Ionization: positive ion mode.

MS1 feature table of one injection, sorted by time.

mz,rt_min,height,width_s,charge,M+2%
158.005,13.42,1.0e1,7,-,-
146.978,13.42,5.1e0,4,-,-
539.190,13.43,4.4e1,9,1,-
165.986,13.43,2.3e1,5,-,-
101.011,13.43,1.0e1,18,-,-
353.272,13.44,2.5e1,5,-,-
130.961,13.44,8.8e0,5,-,-
111.979,13.44,8.6e0,8,-,-
435.259,13.44,7.1e0,3,-,-
182.965,13.45,4.3e1,8,-,-
145.954,13.45,2.1e1,5,-,-
138.976,13.45,1.6e1,6,-,-
482.409,13.45,1.1e1,4,-,-
639.152,13.46,1.1e1,5,-,-
101.074,13.47,2.0e1,6,-,-
128.950,13.47,1.8e1,3,-,-
113.518,13.47,6.1e0,4,-,-
505.246,13.48,3.3e1,2,-,-
541.178,13.48,1.3e1,4,-,-
337.283,13.50,3.1e1,4,-,-
115.967,13.50,2.9e1,17,-,-
286.912,13.50,1.1e1,4,-,-
100.960,13.51,5.7e0,5,-,-
113.965,13.54,3.2e1,21,-,-
417.240,13.54,1.4e1,8,-,-
313.908,13.54,1.3e1,6,-,-
111.117,13.54,8.1e0,9,-,-
114.017,13.55,1.1e1,20,-,-
637.122,13.55,6.1e0,5,-,-
101.070,13.56,1.8e1,6,-,-
137.964,13.56,1.7e1,6,-,-
138.973,13.56,1.3e1,7,-,-
239.890,13.56,5.7e0,5,-,-
113.017,13.57,4.2e1,70,-,-
300.987,13.57,1.5e1,5,-,-
144.985,13.57,1.4e1,5,-,-
130.966,13.58,9.1e0,4,-,-
270.597,13.58,8.1e0,5,-,-
539.189,13.59,3.7e1,6,-,-
101.074,13.59,2.0e1,3,-,-
145.959,13.60,2.1e1,5,-,-
169.981,13.60,8.1e0,5,-,-
483.271,13.61,3.0e1,7,-,-
537.198,13.61,2.2e1,8,-,-
271.096,13.61,1.3e1,4,-,-
144.979,13.61,1.1e1,6,-,-
110.523,13.61,7.1e0,4,-,-
541.194,13.62,2.3e1,7,-,-
422.378,13.62,9.1e0,3,-,-
128.954,13.63,1.6e1,11,-,-
536.178,13.63,1.3e1,3,-,-
834.627,13.63,1.0e1,3,-,-
158.967,13.64,3.3e1,14,-,-
165.996,13.65,2.0e1,7,-,-
141.961,13.66,4.0e1,4,-,-
145.956,13.66,2.2e1,7,-,-
290.607,13.66,2.0e1,7,-,-
444.330,13.66,5.1e0,4,-,-
142.994,13.67,2.3e1,7,-,-
286.903,13.67,8.1e0,4,-,-
178.992,13.69,1.6e1,5,-,-
878.635,13.69,8.4e0,7,-,-
682.123,13.69,7.1e0,5,-,-
424.394,13.69,5.5e0,5,-,-
241.892,13.71,2.5e1,5,-,-
537.204,13.71,2.3e1,4,-,-
100.955,13.71,9.1e0,5,-,-
702.533,13.71,9.1e0,7,-,-
505.254,13.72,4.4e1,12,-,-
536.198,13.72,1.7e1,6,-,-
304.978,13.72,1.3e1,4,-,-
109.523,13.72,7.0e0,4,-,-
302.979,13.72,3.8e1,9,-,-
270.101,13.72,3.2e1,3,-,-
112.969,13.72,8.1e0,4,-,-
101.507,13.73,1.3e1,4,-,-
128.960,13.73,1.1e1,3,-,-
223.992,13.74,3.1e1,20,-,-
137.966,13.74,1.5e1,10,-,-
751.505,13.74,7.1e0,5,-,-
378.349,13.74,6.1e0,6,-,-
417.255,13.75,1.2e1,7,-,-
483.271,13.76,3.5e1,9,-,-
161.976,13.76,6.1e0,6,-,-
340.359,13.77,1.9e1,4,-,-
295.896,13.77,6.1e0,4,-,-
182.195,13.78,1.2e1,6,-,-
141.984,13.78,4.5e1,3,-,-
336.326,13.78,3.2e1,7,-,-
183.957,13.78,9.1e0,5,-,-
438.410,13.78,8.1e0,7,-,-
335.289,13.79,1.0e1,6,-,-
101.509,13.79,1.0e1,5,-,-
614.490,13.79,9.1e0,5,-,-
561.390,13.79,6.1e0,4,-,-
110.523,13.79,5.1e0,7,-,-
223.996,13.80,2.8e1,5,-,-
149.018,13.80,1.0e1,4,-,-
142.994,13.81,2.1e1,5,-,-
125.974,13.81,9.1e0,5,-,-
484.276,13.81,8.9e0,2,-,-
537.197,13.82,1.4e1,4,-,-
302.989,13.83,2.4e1,5,-,-
158.966,13.83,2.3e1,5,-,-
146.984,13.83,8.1e0,4,-,-
270.102,13.83,2.4e1,6,-,-
101.010,13.83,1.3e1,17,-,-
377.327,13.83,8.1e0,4,-,-
506.259,13.83,8.1e0,4,-,-
186.979,13.85,2.8e1,6,-,-
466.266,13.86,1.1e1,4,-,-
505.255,13.87,2.1e1,5,-,-
102.132,13.87,5.7e0,4,-,-
113.966,13.88,2.8e1,17,-,-
658.517,13.88,1.2e1,4,-,-
158.003,13.88,1.0e1,6,-,-
286.899,13.88,9.1e0,3,-,-
101.960,13.88,7.1e0,7,-,-
284.916,13.89,1.8e1,9,-,-
702.541,13.89,1.6e1,6,-,-
138.974,13.89,1.2e1,9,-,-
165.990,13.89,2.2e1,5,-,-
182.964,13.91,3.7e1,4,-,-
145.956,13.91,2.6e1,13,-,-
528.413,13.92,6.0e0,4,-,-
112.089,13.92,5.1e0,3,-,-
100.962,13.93,9.1e0,8,-,-
110.518,13.93,7.1e0,4,-,-
658.491,13.94,1.4e1,3,-,-
282.917,13.94,7.4e0,2,-,-
114.017,13.95,1.4e1,10,-,-
128.955,13.95,1.0e1,3,-,-
715.178,13.95,9.1e0,4,-,-
117.963,13.96,1.5e1,7,-,-
101.507,13.96,1.0e1,7,-,-
137.964,13.98,1.3e1,5,-,-
242.887,13.98,8.1e0,6,-,-
149.020,13.98,5.7e0,3,-,-
243.887,13.99,4.6e1,10,-,-
113.968,13.99,2.6e1,4,-,-
293.887,13.99,8.1e0,3,-,-
141.985,14.00,3.4e1,4,-,-
703.527,14.00,7.1e0,5,-,-
371.281,14.00,5.1e0,5,-,-
182.964,14.01,4.1e1,4,-,-
340.369,14.01,1.1e1,3,-,-
730.562,14.01,7.1e0,4,-,-
186.984,14.03,4.2e1,6,-,-
100.012,14.03,2.2e1,18,-,-
284.912,14.04,2.2e1,12,-,-
101.070,14.05,1.8e1,14,-,-
137.968,14.05,1.0e1,4,-,-
596.617,14.05,6.1e0,5,-,-
165.988,14.05,1.6e1,6,-,-
117.959,14.06,1.1e1,4,-,-
124.959,14.06,7.8e0,4,-,-
141.960,14.07,3.4e1,6,-,-
311.250,14.07,8.1e0,3,-,-
491.170,14.07,7.1e0,3,-,-
113.964,14.08,2.2e1,12,-,-
145.955,14.10,2.7e1,4,-,-
291.887,14.10,1.0e1,4,-,-
149.024,14.11,7.7e0,7,-,-
102.091,14.11,8.1e0,3,-,-
156.995,14.12,1.2e1,8,-,-
408.370,14.12,1.2e1,5,-,-
137.963,14.12,1.1e1,6,-,-
795.529,14.12,7.1e0,3,-,-
125.974,14.13,9.8e0,3,-,-
417.250,14.13,8.1e0,6,-,-
243.887,14.14,4.5e1,10,-,-
158.959,14.14,2.2e1,7,-,-
790.598,14.14,1.4e1,5,-,-
101.966,14.14,5.1e0,13,-,-
138.976,14.15,1.6e1,4,-,-
159.981,14.15,6.0e0,4,-,-
144.985,14.16,1.4e1,4,-,-
182.968,14.16,4.7e1,12,-,-
352.320,14.16,2.9e1,5,-,-
182.963,14.17,4.1e1,4,-,-
112.519,14.18,3.7e1,57,-,-
142.996,14.18,1.6e1,3,-,-
790.582,14.18,9.1e0,5,-,-
182.189,14.18,8.1e0,4,-,-
353.334,14.18,6.5e0,5,-,-
241.887,14.19,3.2e1,11,-,-
702.536,14.19,1.6e1,8,-,-
438.393,14.19,8.8e0,2,-,-
639.142,14.19,7.1e0,3,-,-
114.013,14.20,9.1e0,5,-,-
100.963,14.21,6.1e0,7,-,-
113.966,14.22,2.4e1,8,-,-
165.988,14.22,2.1e1,5,-,-
510.499,14.22,1.1e1,4,-,-
730.537,14.22,1.0e1,3,-,-
101.009,14.22,9.1e0,8,-,-
422.371,14.22,8.1e0,4,-,-
167.984,14.22,8.1e0,4,-,-
452.407,14.23,1.6e1,5,-,-
575.418,14.23,1.0e1,5,-,-
490.424,14.23,7.5e0,4,-,-
112.086,14.23,5.5e0,4,-,-
235.172,14.23,5.1e0,5,-,-
478.456,14.24,6.1e0,4,-,-
141.985,14.25,4.4e1,5,-,-
270.098,14.25,3.4e1,5,-,-
145.955,14.25,2.8e1,15,-,-
312.268,14.25,1.4e1,3,-,-
125.970,14.25,1.2e1,14,-,-
536.178,14.25,9.1e0,4,-,-
101.508,14.26,1.3e1,19,-,-
149.028,14.26,1.2e1,3,-,-
443.320,14.26,1.1e1,5,-,-
163.997,14.26,9.5e0,5,-,-
578.223,14.26,9.1e0,5,-,-
712.479,14.27,3.5e1,6,-,-
271.095,14.27,3.3e1,11,-,-
622.632,14.27,5.1e0,4,-,-
433.239,14.27,1.9e1,6,-,-
729.508,14.27,1.4e1,5,-,-
195.996,14.27,9.5e0,4,-,-
385.190,14.28,2.4e1,4,2,-
693.463,14.28,1.6e1,5,-,-
540.198,14.28,1.3e1,4,-,-
767.382,14.28,8.1e0,7,-,-
764.374,14.28,7.1e0,4,-,-
541.185,14.29,2.3e1,4,-,-
291.603,14.29,6.1e0,3,-,-
337.280,14.30,1.7e1,5,-,-
269.094,14.30,1.3e1,5,-,-
185.990,14.31,7.1e0,6,-,-
335.275,14.32,1.8e1,2,-,-
138.982,14.32,1.3e1,5,-,-
137.966,14.32,1.2e1,7,-,-
505.251,14.33,4.5e1,8,-,-
600.426,14.33,3.1e1,5,-,-
615.411,14.33,2.5e1,6,-,-
443.329,14.33,1.4e1,6,-,-
566.558,14.33,1.2e1,6,-,-
438.379,14.33,9.1e0,6,-,-
616.417,14.33,4.3e1,4,-,-
487.355,14.33,1.7e1,4,-,-
158.962,14.33,1.6e1,3,-,-
635.441,14.33,1.1e1,3,-,-
270.607,14.33,1.1e1,5,-,-
128.955,14.33,1.0e1,4,-,-
686.571,14.33,6.1e0,5,-,-
617.416,14.34,4.4e1,8,-,-
478.441,14.34,9.1e0,5,-,-
490.430,14.34,7.9e0,4,-,-
422.371,14.35,1.4e1,3,-,-
606.592,14.35,9.1e0,5,-,-
242.883,14.35,8.8e0,5,-,-
178.994,14.35,8.1e0,5,-,-
454.467,14.35,7.9e0,3,-,-
540.193,14.36,2.0e1,6,-,-
520.495,14.36,9.1e0,6,-,-
537.181,14.37,2.3e1,10,-,-
144.983,14.37,1.7e1,5,-,-
380.339,14.37,6.1e0,4,-,-
483.284,14.38,1.9e1,6,-,-
408.364,14.38,1.1e1,7,-,-
102.127,14.38,9.1e0,3,-,-
156.995,14.38,9.1e0,4,-,-
113.965,14.38,2.3e1,6,-,-
284.912,14.38,2.2e1,8,-,-
245.882,14.38,2.2e1,5,-,-
290.614,14.38,1.7e1,7,-,-
790.580,14.39,1.0e1,6,-,-
101.010,14.39,9.9e0,5,-,-
125.977,14.39,8.1e0,5,-,-
188.983,14.39,8.1e0,6,-,-
223.990,14.40,3.0e1,14,-,-
834.614,14.40,6.1e0,4,-,-
140.998,14.41,4.7e1,24,-,-
241.887,14.41,3.4e1,6,-,-
115.965,14.41,2.6e1,10,-,-
385.290,14.41,7.1e0,5,-,-
438.392,14.42,1.0e1,4,-,-
550.549,14.42,7.1e0,5,-,-
422.379,14.43,1.4e1,4,-,-
572.469,14.43,1.0e1,4,-,-
746.552,14.43,8.1e0,6,-,-
364.347,14.43,6.5e0,3,-,-
495.467,14.43,6.2e0,5,-,-
271.098,14.44,1.5e1,3,-,-
578.575,14.44,8.1e0,5,-,-
270.103,14.45,3.5e1,6,-,-
542.186,14.45,1.1e1,4,-,-
480.452,14.45,1.1e1,5,-,-
564.551,14.45,7.1e0,4,-,-
182.965,14.46,4.4e1,3,-,-
137.968,14.47,1.2e1,7,-,-
702.539,14.47,9.1e0,7,-,-
746.581,14.47,7.1e0,5,-,-
141.984,14.48,4.1e1,6,-,-
507.265,14.48,2.0e1,4,-,-
101.076,14.48,2.0e1,6,-,-
270.096,14.49,4.4e1,4,-,-
286.909,14.49,1.6e1,4,-,-
101.512,14.49,9.1e0,4,-,-
648.648,14.49,8.1e0,5,-,-
490.450,14.49,8.1e0,5,-,-
117.960,14.49,1.5e1,5,-,-
510.477,14.49,9.1e0,3,-,-
532.485,14.49,8.1e0,5,-,-
141.001,14.50,4.5e1,3,-,-
114.019,14.50,1.1e1,7,-,-
494.460,14.50,1.0e1,5,-,-
558.519,14.50,6.1e0,5,-,-
355.294,14.50,5.1e0,2,-,-
223.993,14.51,3.1e1,13,-,-
113.966,14.51,2.6e1,11,-,-
592.575,14.51,1.1e1,3,-,-
685.127,14.51,1.0e1,4,-,-
369.186,14.52,1.1e1,4,-,-
424.368,14.52,1.1e1,5,-,-
650.653,14.52,7.1e0,4,-,-
100.012,14.53,2.0e1,18,-,-
158.965,14.53,2.0e1,4,-,-
100.959,14.54,7.1e0,5,-,-
352.331,14.54,8.1e0,5,-,-
478.428,14.55,1.5e1,4,-,-
165.991,14.56,2.3e1,25,-,-
338.343,14.56,1.5e1,3,-,-
144.987,14.56,1.2e1,8,-,-
965.523,14.56,6.1e0,5,-,-
567.612,14.56,6.1e0,6,-,-
578.546,14.57,1.5e1,5,-,-
270.599,14.57,1.3e1,4,-,-
101.011,14.57,1.1e1,6,-,-
682.142,14.57,6.1e0,6,-,-
467.270,14.58,2.2e1,6,-,-
494.475,14.58,1.2e1,11,-,-
505.254,14.59,4.6e1,2,-,-
182.960,14.59,3.7e1,8,-,-
142.991,14.59,2.8e1,3,-,-
137.965,14.59,1.5e1,5,-,-
590.570,14.59,1.2e1,5,-,-
505.451,14.59,8.1e0,4,-,-
285.913,14.59,7.1e0,4,-,-
658.520,14.59,6.1e0,3,-,-
339.341,14.59,6.1e0,6,-,-
115.967,14.60,2.5e1,3,-,-
639.112,14.60,1.2e1,6,-,-
568.559,14.60,6.1e0,5,-,-
522.498,14.60,1.0e1,2,-,-
450.415,14.60,8.1e0,4,-,-
448.265,14.61,3.8e1,4,-,-
101.507,14.61,1.3e1,9,-,-
466.436,14.62,1.6e1,4,-,-
621.610,14.62,7.1e0,6,-,-
186.982,14.63,4.0e1,17,-,-
467.281,14.63,2.2e1,4,-,-
480.451,14.64,1.0e1,4,-,-
137.971,14.64,9.2e0,5,-,-
117.964,14.65,1.2e1,5,-,-
485.296,14.65,1.9e1,4,-,-
520.504,14.65,1.0e1,6,-,-
138.976,14.66,1.4e1,4,-,-
115.967,14.67,3.0e1,15,-,-
114.018,14.67,1.4e1,5,-,-
241.888,14.68,3.5e1,13,-,-
522.510,14.68,2.0e1,4,-,-
102.127,14.68,7.3e0,11,-,-
593.589,14.68,7.1e0,4,-,-
271.097,14.69,2.8e1,11,-,-
101.069,14.69,2.6e1,4,-,-
507.268,14.69,2.1e1,10,-,-
448.258,14.70,4.3e1,3,-,-
269.092,14.70,1.2e1,3,-,-
546.513,14.70,9.3e0,6,-,-
554.567,14.70,8.0e0,5,-,-
141.958,14.71,3.4e1,9,-,-
145.955,14.71,3.0e1,4,-,-
284.909,14.71,2.7e1,4,-,-
616.415,14.71,2.1e1,7,-,-
125.974,14.71,1.0e1,7,-,-
590.557,14.72,1.9e1,5,-,-
483.284,14.72,1.7e1,3,-,-
399.319,14.73,1.9e1,3,-,-
618.605,14.73,1.3e1,6,-,-
643.122,14.73,7.1e0,5,-,-
512.221,14.73,6.2e0,3,-,-
242.892,14.73,6.1e0,5,-,-
113.966,14.74,2.2e1,3,-,-
508.485,14.74,1.6e1,5,-,-
650.648,14.74,1.1e1,5,-,-
100.956,14.74,1.0e1,11,-,-
548.513,14.75,1.4e1,5,-,-
524.506,14.75,1.4e1,4,-,-
468.270,14.75,7.1e0,5,-,-
270.095,14.76,4.2e1,6,-,-
186.977,14.76,3.5e1,6,-,-
245.880,14.76,3.1e1,8,-,-
158.963,14.76,2.1e1,10,-,-
291.612,14.76,1.4e1,3,-,-
487.359,14.76,9.1e0,6,-,-
464.438,14.76,7.2e0,4,-,-
606.594,14.77,1.6e1,4,-,-
